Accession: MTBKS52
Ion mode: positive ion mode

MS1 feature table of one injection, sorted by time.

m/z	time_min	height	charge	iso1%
387.125	5.03	4.1e0	-	-
493.136	5.04	3.1e1	-	-
112.020	5.04	2.1e1	-	-
154.990	5.04	1.8e1	-	-
127.044	5.04	5.1e0	-	-
596.281	5.05	2.4e1	-	-
100.509	5.05	1.3e1	-	-
117.936	5.06	1.3e1	-	-
186.961	5.07	4.6e1	-	-
111.983	5.07	1.9e1	-	-
739.388	5.07	1.3e1	-	-
158.005	5.08	2.0e1	-	-
177.054	5.10	1.2e1	-	-
478.115	5.11	4.6e1	-	-
145.050	5.11	2.5e1	-	-
127.042	5.11	2.3e1	-	-
169.972	5.11	1.2e1	-	-
139.992	5.11	7.1e0	-	-
169.981	5.12	1.7e1	-	-
142.964	5.13	6.6e0	-	-
565.157	5.14	1.3e1	-	-
191.144	5.14	1.0e1	-	-
787.211	5.15	3.4e1	-	-
111.987	5.15	2.0e1	-	-
393.211	5.16	3.7e1	-	-
378.245	5.16	9.1e0	-	-
141.960	5.17	4.6e1	-	-
139.990	5.17	1.2e1	-	-
186.956	5.18	3.7e1	-	-
717.204	5.18	6.1e0	-	-
601.182	5.18	2.0e1	-	-
114.973	5.20	1.6e1	-	-
110.521	5.20	5.3e0	-	-
131.974	5.20	4.1e0	-	-
520.190	5.21	1.6e1	-	-
100.510	5.21	1.4e1	-	-
171.996	5.21	1.3e1	-	-
117.933	5.21	9.1e0	-	-
357.140	5.22	3.1e1	-	-
112.018	5.23	2.1e1	-	-
401.164	5.23	2.8e1	-	-
263.976	5.23	2.8e1	-	-
105.036	5.23	2.3e1	-	-
154.994	5.23	1.1e1	-	-
858.170	5.24	1.8e1	-	-
428.211	5.27	1.0e1	-	-
494.684	5.28	3.6e1	-	-
787.229	5.28	7.1e0	-	-
766.298	5.29	1.7e1	-	-
497.290	5.29	1.1e1	-	-
633.090	5.29	3.3e1	-	-
631.083	5.29	1.6e1	-	-
541.120	5.29	1.6e1	-	-
629.112	5.29	1.5e1	-	-
139.986	5.29	1.0e1	-	-
639.182	5.29	9.8e0	-	-
1041.204	5.30	4.5e1	-	-
590.082	5.30	2.4e1	-	-
141.965	5.32	3.8e1	-	-
507.118	5.33	3.7e1	-	-
845.218	5.34	4.1e1	-	-
948.457	5.34	1.0e1	-	-
351.072	5.34	2.6e1	-	-
801.231	5.35	2.8e1	1	39
110.019	5.35	1.7e1	-	-
994.304	5.35	9.1e0	-	-
115.965	5.38	1.7e1	-	-
111.984	5.39	2.4e1	-	-
159.962	5.39	1.4e1	-	-
107.070	5.39	8.1e0	-	-
117.933	5.39	8.1e0	-	-
479.116	5.39	7.5e0	-	-
835.262	5.40	4.4e1	1	60
520.240	5.40	4.3e1	-	-
145.929	5.40	1.6e1	-	-
867.280	5.40	1.5e1	-	-
525.162	5.40	1.0e1	-	-
176.974	5.40	5.1e0	-	-
171.996	5.42	1.7e1	-	-
111.517	5.42	9.1e0	-	-
154.992	5.43	1.3e1	-	-
159.968	5.45	1.8e1	-	-
149.024	5.45	1.1e1	-	-
169.985	5.45	1.7e1	-	-
184.983	5.45	1.6e1	-	-
508.081	5.45	1.3e1	-	-
660.211	5.46	2.6e1	-	-
823.203	5.46	6.1e0	-	-
142.994	5.47	4.1e0	-	-
592.064	5.48	6.3e0	-	-
209.083	5.48	5.1e0	-	-
175.146	5.49	2.7e1	-	-
741.209	5.49	2.7e1	-	-
392.255	5.49	1.9e1	-	-
114.974	5.50	1.3e1	-	-
111.517	5.50	9.1e0	-	-
461.130	5.50	5.1e0	-	-
736.218	5.51	3.4e1	-	-
963.261	5.51	3.0e1	-	-
671.200	5.53	3.5e1	-	-
112.017	5.53	2.5e1	-	-
156.960	5.53	1.2e1	-	-
735.195	5.53	6.1e0	-	-
714.208	5.54	2.7e1	-	-
574.169	5.56	1.8e1	-	-
145.935	5.56	1.5e1	-	-
597.165	5.56	1.3e1	-	-
117.964	5.56	8.1e0	-	-
595.299	5.57	4.4e1	-	-
159.968	5.57	1.4e1	-	-
271.198	5.58	1.4e1	-	-
111.985	5.59	2.0e1	-	-
611.168	5.60	4.1e0	-	-
494.152	5.61	1.5e1	-	-
468.243	5.63	3.5e1	-	-
156.970	5.63	1.2e1	-	-
113.017	5.63	7.1e0	-	-
157.001	5.63	4.1e0	-	-
139.040	5.63	3.0e0	-	-
721.233	5.64	1.4e1	-	-
823.235	5.64	5.8e0	-	-
720.205	5.65	3.7e1	-	-
141.965	5.66	4.2e1	-	-
493.146	5.66	2.8e1	-	-
158.003	5.66	2.4e1	-	-
815.218	5.67	8.1e0	-	-
112.960	5.67	1.2e1	-	-
115.969	5.68	1.6e1	-	-
111.980	5.69	1.6e1	-	-
739.192	5.69	1.6e1	-	-
821.267	5.69	5.1e0	-	-
742.218	5.70	1.4e1	-	-
782.291	5.71	5.1e0	-	-
115.965	5.72	1.5e1	-	-
159.965	5.72	1.8e1	-	-
110.019	5.73	2.2e1	-	-
182.973	5.74	1.9e1	-	-
158.007	5.74	1.6e1	-	-
149.027	5.74	6.1e0	-	-
229.146	5.75	1.2e1	-	-
100.509	5.78	1.6e1	-	-
580.130	5.78	3.4e1	-	-
158.004	5.79	2.4e1	-	-
112.963	5.79	1.3e1	-	-
102.019	5.80	9.1e0	-	-
110.021	5.81	1.4e1	-	-
754.260	5.82	3.4e1	-	-
719.217	5.83	2.6e1	-	-
159.970	5.83	1.6e1	-	-
111.521	5.83	7.1e0	-	-
831.190	5.83	3.0e1	-	-
219.104	5.83	2.5e1	-	-
468.248	5.83	1.8e1	-	-
1572.562	5.85	7.1e0	-	-
1048.418	5.86	4.4e1	-	-
227.030	5.86	3.3e1	-	-
112.018	5.86	2.5e1	-	-
112.016	5.88	3.2e1	-	-
1429.461	5.88	1.4e1	-	-
100.508	5.88	1.1e1	-	-
130.007	5.89	9.1e0	-	-
139.040	5.89	4.6e1	-	-
102.014	5.90	9.1e0	-	-
1462.078	5.92	1.6e1	-	-
115.968	5.93	2.0e1	-	-
111.981	5.93	1.8e1	-	-
703.254	5.93	1.5e1	-	-
102.012	5.94	9.1e0	-	-
236.172	5.94	8.1e0	-	-
158.003	5.94	2.0e1	-	-
111.518	5.94	9.1e0	-	-
687.196	5.96	3.0e1	-	-
169.979	5.96	2.0e1	-	-
143.958	5.96	1.1e1	-	-
102.506	5.97	5.1e0	-	-
130.012	6.01	9.1e0	-	-
102.015	6.02	8.4e0	-	-
469.116	6.03	3.7e1	-	-
632.175	6.03	1.4e1	-	-
599.114	6.05	1.0e1	-	-
331.088	6.05	2.2e1	-	-
114.969	6.05	1.2e1	-	-
158.006	6.06	1.7e1	-	-
142.967	6.06	6.2e0	-	-
199.989	6.06	6.1e0	-	-
509.136	6.08	1.4e1	-	-
761.213	6.09	1.6e1	-	-
749.235	6.09	6.1e0	-	-
111.984	6.10	2.4e1	-	-
111.522	6.10	1.4e1	-	-
629.139	6.11	2.8e1	-	-
527.161	6.11	2.3e1	-	-
100.510	6.11	1.6e1	-	-
382.041	6.12	6.1e0	-	-
110.019	6.14	2.4e1	-	-
691.229	6.14	1.9e1	-	-
1081.541	6.14	5.1e0	-	-
806.321	6.14	5.1e0	-	-
171.994	6.15	2.2e1	-	-
156.965	6.16	1.2e1	-	-
100.013	6.16	7.1e0	-	-
131.973	6.17	7.1e0	-	-
115.967	6.18	1.5e1	-	-
925.043	6.18	4.1e0	-	-
112.965	6.19	1.2e1	-	-
154.994	6.21	1.8e1	-	-
149.950	6.21	1.2e1	-	-
177.057	6.22	7.4e0	-	-
112.018	6.22	3.2e1	-	-
659.195	6.22	2.0e1	-	-
102.015	6.22	1.0e1	-	-
114.978	6.23	8.7e0	-	-
111.522	6.24	1.0e1	-	-
171.986	6.25	9.4e0	-	-
115.966	6.26	1.8e1	-	-
126.961	6.26	8.2e0	-	-
143.962	6.27	1.4e1	-	-
169.978	6.28	2.2e1	-	-
158.005	6.28	2.2e1	-	-
399.204	6.29	2.1e1	-	-
111.983	6.29	1.8e1	-	-
171.993	6.29	1.7e1	-	-
433.140	6.30	1.5e1	-	-
303.886	6.30	9.1e0	-	-
113.017	6.30	4.1e0	-	-
143.037	6.30	4.1e0	-	-
179.144	6.31	4.1e1	-	-
269.172	6.31	5.3e0	-	-
481.322	6.32	4.6e1	-	-
112.020	6.32	2.6e1	-	-
482.332	6.33	1.3e1	-	-
669.175	6.33	4.5e1	-	-
457.115	6.33	3.0e1	-	-
165.988	6.34	6.1e0	-	-
269.091	6.35	7.1e0	-	-
113.017	6.35	4.1e0	-	-
102.015	6.36	7.5e0	-	-
1123.325	6.37	5.5e0	-	-
171.990	6.38	1.0e1	-	-
1579.496	6.38	2.4e1	-	-
743.251	6.38	2.1e1	-	-
697.120	6.38	7.0e0	-	-
176.972	6.38	5.1e0	-	-
817.203	6.39	3.9e1	-	-
806.183	6.39	3.5e1	-	-
807.211	6.39	2.8e1	-	-
417.080	6.39	2.5e1	-	-
659.110	6.39	2.2e1	-	-
418.083	6.39	1.8e1	-	-
112.965	6.39	1.7e1	-	-
866.317	6.39	1.3e1	-	-
745.183	6.39	1.2e1	-	-
156.971	6.41	1.5e1	-	-
114.974	6.41	1.3e1	-	-
844.211	6.41	1.2e1	-	-
417.592	6.43	6.1e0	-	-
100.012	6.43	6.0e0	-	-
419.100	6.46	3.9e1	-	-
111.520	6.46	7.1e0	-	-
124.959	6.46	6.1e0	-	-
405.119	6.48	1.4e1	-	-
241.890	6.51	1.8e1	-	-
111.516	6.51	9.1e0	-	-
156.994	6.52	5.1e0	-	-
143.958	6.53	1.7e1	-	-
159.967	6.54	1.9e1	-	-
130.009	6.54	1.3e1	-	-
149.949	6.54	7.1e0	-	-
169.982	6.55	2.4e1	-	-
131.969	6.55	6.1e0	-	-
117.960	6.56	8.2e0	-	-
112.518	6.56	7.1e0	-	-
549.305	6.59	3.6e1	-	-
110.019	6.60	2.8e1	-	-
493.157	6.60	5.1e0	-	-
567.320	6.60	3.4e1	-	-
236.934	6.60	9.1e0	-	-
731.403	6.60	3.0e0	-	-
182.976	6.61	1.9e1	-	-
114.976	6.61	8.1e0	-	-
730.366	6.61	5.1e0	-	-
149.025	6.61	5.1e0	-	-
111.984	6.62	2.7e1	-	-
139.991	6.64	1.3e1	-	-
126.958	6.64	6.3e0	-	-
102.017	6.65	1.4e1	-	-
142.972	6.65	7.1e0	-	-
313.901	6.65	6.1e0	-	-
729.359	6.66	1.1e1	-	-
160.965	6.66	4.1e0	-	-
172.003	6.68	1.5e1	-	-
143.963	6.71	1.5e1	-	-
145.931	6.71	1.1e1	-	-
147.973	6.71	6.1e0	-	-
112.957	6.72	1.1e1	-	-
100.510	6.73	1.6e1	-	-
126.961	6.73	6.1e0	-	-
114.975	6.74	1.1e1	-	-
145.943	6.76	1.3e1	-	-
154.990	6.79	2.6e1	-	-
156.970	6.80	1.2e1	-	-
182.978	6.81	1.9e1	-	-
101.509	6.82	4.1e0	-	-
112.017	6.82	3.8e1	-	-
241.884	6.83	1.7e1	-	-
143.959	6.86	1.8e1	-	-
110.519	6.86	5.1e0	-	-
113.014	6.87	7.1e0	-	-
100.014	6.87	7.1e0	-	-
102.035	6.87	5.1e0	-	-
112.960	6.87	1.3e1	-	-
303.885	6.88	1.1e1	-	-
117.962	6.88	1.0e1	-	-
129.957	6.88	4.1e0	-	-
114.973	6.89	1.0e1	-	-
124.952	6.89	4.1e0	-	-
111.986	6.91	3.2e1	-	-
169.980	6.91	2.8e1	-	-
803.220	6.91	7.3e0	-	-
100.510	6.93	1.5e1	-	-
115.969	6.93	1.4e1	-	-
141.965	6.94	4.4e1	-	-
143.961	6.94	1.4e1	-	-
153.962	6.94	5.1e0	-	-
126.963	6.95	1.3e1	-	-
169.984	6.97	3.1e1	-	-
652.227	6.97	2.1e1	-	-
581.296	6.97	1.8e1	-	-
141.000	6.97	1.0e1	-	-
291.198	6.98	2.0e1	-	-
112.020	6.98	2.8e1	-	-
171.998	6.98	1.5e1	-	-
653.215	6.99	1.2e1	-	-
102.095	6.99	4.1e0	-	-
497.146	7.00	3.3e1	-	-
616.303	7.01	9.1e0	-	-
100.507	7.02	1.1e1	-	-
839.225	7.02	1.0e1	-	-
141.962	7.03	4.6e1	-	-
110.020	7.03	2.7e1	-	-
199.988	7.03	8.1e0	-	-
113.020	7.03	6.8e0	-	-
184.982	7.04	1.6e1	-	-
156.972	7.04	1.2e1	-	-
839.243	7.04	1.0e1	-	-
601.328	7.04	3.4e1	-	-
169.982	7.04	2.2e1	-	-
330.080	7.04	1.4e1	-	-
258.891	7.04	1.3e1	-	-
158.004	7.05	1.9e1	-	-
140.993	7.05	7.1e0	-	-
714.080	7.06	1.3e1	-	-
100.509	7.08	1.5e1	-	-
127.966	7.08	6.1e0	-	-
141.965	7.09	4.3e1	-	-
182.966	7.09	1.1e1	-	-
143.045	7.09	4.1e0	-	-
154.994	7.10	1.9e1	-	-
505.356	7.13	4.2e1	-	-
603.415	7.13	2.6e1	-	-
169.977	7.13	1.9e1	-	-
692.369	7.13	1.7e1	-	-
235.172	7.14	3.5e1	-	-
374.291	7.14	2.6e1	-	-
709.383	7.14	2.5e1	-	-
167.141	7.14	1.8e1	-	-
171.994	7.14	1.6e1	-	-
585.421	7.14	1.6e1	-	-
622.450	7.14	1.3e1	-	-
1095.547	7.14	9.1e0	-	-
766.312	7.14	8.1e0	-	-
160.128	7.14	7.1e0	-	-
153.131	7.14	4.1e0	-	-
235.178	7.15	2.6e1	-	-
125.098	7.15	7.1e0	-	-
311.225	7.15	3.2e1	-	-
163.040	7.15	2.3e1	-	-
171.103	7.15	1.6e1	-	-
1091.530	7.15	1.5e1	-	-
167.146	7.15	1.1e1	-	-
112.958	7.15	9.7e0	-	-
497.147	7.17	3.9e1	1	23
135.115	7.17	1.3e1	-	-
264.061	7.17	5.1e0	-	-
135.120	7.18	1.6e1	-	-
143.962	7.18	1.0e1	-	-
223.989	7.18	6.1e0	-	-
763.265	7.18	6.1e0	-	-
109.101	7.18	4.1e0	-	-
111.084	7.19	5.1e0	-	-
557.171	7.20	2.1e1	-	-
182.968	7.20	1.1e1	-	-
107.085	7.20	8.1e0	-	-
141.961	7.20	3.7e1	-	-
616.280	7.21	1.1e1	-	-
142.969	7.21	9.1e0	-	-
171.997	7.22	2.1e1	-	-
332.082	7.24	7.1e0	-	-
112.955	7.25	1.3e1	-	-
195.142	7.25	9.1e0	-	-
